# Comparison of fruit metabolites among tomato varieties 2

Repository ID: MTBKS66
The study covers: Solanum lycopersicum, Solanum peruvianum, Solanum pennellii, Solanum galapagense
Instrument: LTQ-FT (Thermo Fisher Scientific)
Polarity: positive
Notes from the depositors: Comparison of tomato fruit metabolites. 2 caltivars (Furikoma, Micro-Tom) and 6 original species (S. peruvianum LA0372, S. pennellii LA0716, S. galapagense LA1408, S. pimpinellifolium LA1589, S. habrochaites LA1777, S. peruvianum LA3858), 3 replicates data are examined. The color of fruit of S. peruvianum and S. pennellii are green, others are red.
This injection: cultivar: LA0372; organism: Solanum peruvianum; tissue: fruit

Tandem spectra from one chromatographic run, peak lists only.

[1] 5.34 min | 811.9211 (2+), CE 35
strong (>30%): 680.637 736.796 737.522
medium (5-30%): 667.033 681.484 723.522 788.810 794.175 1165.507 1166.573

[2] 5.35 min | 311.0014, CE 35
strong (>30%): 247.087 269.054 283.062
medium (5-30%): 204.925 209.065 245.105 246.213 248.068 267.936 282.191

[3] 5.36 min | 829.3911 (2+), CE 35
strong (>30%): 583.308 1058.327
medium (5-30%): 584.319 701.073 709.809 710.457 811.709 812.524 1057.452 1075.299

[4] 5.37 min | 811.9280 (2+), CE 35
strong (>30%): 680.954 736.821 737.499
medium (5-30%): 666.682 680.189 723.529 788.989 794.114 1165.535 1166.551

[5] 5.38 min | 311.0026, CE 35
strong (>30%): 247.070 268.937 283.044
medium (5-30%): 204.139 205.105 210.031 245.088 246.231 267.940 282.151

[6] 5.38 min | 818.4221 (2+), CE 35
strong (>30%): 679.993 736.502 777.755 786.597 1164.503
medium (5-30%): 666.017 778.506 801.453 1065.402 1165.500

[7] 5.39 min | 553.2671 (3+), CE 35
strong (>30%): 541.919 575.477 631.767 676.498 690.552
medium (5-30%): 451.361 621.925 632.440 701.482 733.063

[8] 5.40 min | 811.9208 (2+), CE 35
strong (>30%): 680.766 737.145
medium (5-30%): 680.150 681.421 723.361 737.954 788.939 794.108 1165.566 1166.496

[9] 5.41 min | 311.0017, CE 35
strong (>30%): 245.043 247.042 268.879 282.971
medium (5-30%): 204.030 205.044 246.078 248.160 267.902 282.136

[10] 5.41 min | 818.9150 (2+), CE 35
strong (>30%): 736.321 786.652 1164.509
medium (5-30%): 679.739 680.509 737.154 777.725 778.472 801.179 1165.530

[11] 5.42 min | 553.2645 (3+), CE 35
strong (>30%): 481.283 533.700 538.488 541.870 575.379 622.007 632.059 676.500 690.257 691.065

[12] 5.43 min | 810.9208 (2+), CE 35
strong (>30%): 736.571
medium (5-30%): 665.837 679.808 680.563 722.549 737.419 788.063 1164.531 1165.534 1221.512

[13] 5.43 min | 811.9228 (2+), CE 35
strong (>30%): 680.956 737.262
medium (5-30%): 666.889 680.175 736.433 738.041 788.866 794.111 1165.507 1166.455

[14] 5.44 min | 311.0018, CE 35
strong (>30%): 247.066 268.941 283.123
medium (5-30%): 204.942 209.151 245.088 246.175 248.139 267.922 282.226

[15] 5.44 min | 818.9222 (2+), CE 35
strong (>30%): 680.008 736.528 777.908 778.583 786.378 787.029 801.132 1164.519
medium (5-30%): 744.510 1165.534

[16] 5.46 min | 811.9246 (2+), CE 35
strong (>30%): 680.883 737.457
medium (5-30%): 666.952 680.049 723.588 736.659 788.975 794.148 1165.625 1166.577

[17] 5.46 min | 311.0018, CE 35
strong (>30%): 245.105 247.046 268.960 283.042
medium (5-30%): 205.060 209.056 246.101 248.116 268.046 282.195

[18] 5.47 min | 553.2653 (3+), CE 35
strong (>30%): 533.656 541.814 575.484 632.071 676.531 690.508
medium (5-30%): 538.569 701.428 733.054 747.019

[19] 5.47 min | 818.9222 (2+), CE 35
strong (>30%): 736.253 778.016 786.619 1164.532
medium (5-30%): 679.798 680.507 736.862 787.551 801.215 1165.490

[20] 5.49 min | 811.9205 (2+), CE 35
strong (>30%): 680.924 737.123 737.901
medium (5-30%): 680.192 723.279 788.928 794.072 1164.817 1165.807 1166.557

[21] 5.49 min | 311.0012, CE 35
strong (>30%): 247.073 268.982 283.034
medium (5-30%): 202.962 204.993 245.088 246.102 248.149 268.011 282.152

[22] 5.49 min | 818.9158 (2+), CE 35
strong (>30%): 680.108 736.507 778.128 786.612 1164.454
medium (5-30%): 665.791 787.488 801.164 1065.468 1165.491

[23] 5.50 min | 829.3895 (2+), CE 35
strong (>30%): 583.309 1058.330
medium (5-30%): 584.275 701.129 710.035 797.600 812.034 1057.422 1059.345 1075.357

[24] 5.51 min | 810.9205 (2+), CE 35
strong (>30%): 679.998 736.545
medium (5-30%): 666.058 737.402 788.039 793.207 1065.474 1164.456 1165.475 1221.566

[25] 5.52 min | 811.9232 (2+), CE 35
strong (>30%): 680.354 681.050 736.737 737.474
medium (5-30%): 666.965 723.677 788.990 794.486 1165.496 1166.477

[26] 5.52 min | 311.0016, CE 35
strong (>30%): 247.102 268.929 282.999
medium (5-30%): 202.982 205.040 245.099 246.151 248.178 267.921 282.142

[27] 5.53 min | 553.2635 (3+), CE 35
strong (>30%): 541.974 631.988 690.537
medium (5-30%): 532.245 533.463 575.236 576.081 621.930 676.578 701.537

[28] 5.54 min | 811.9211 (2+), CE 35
strong (>30%): 680.955 737.432
medium (5-30%): 666.780 680.121 723.495 736.695 788.992 794.122 1165.521 1166.416

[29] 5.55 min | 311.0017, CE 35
strong (>30%): 247.038 269.033 283.025
medium (5-30%): 205.097 210.123 245.052 246.090 248.097 267.970 282.039

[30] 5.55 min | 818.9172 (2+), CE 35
strong (>30%): 679.742 777.987 786.610 1164.438
medium (5-30%): 680.431 736.228 736.835 744.430 787.507 1165.419
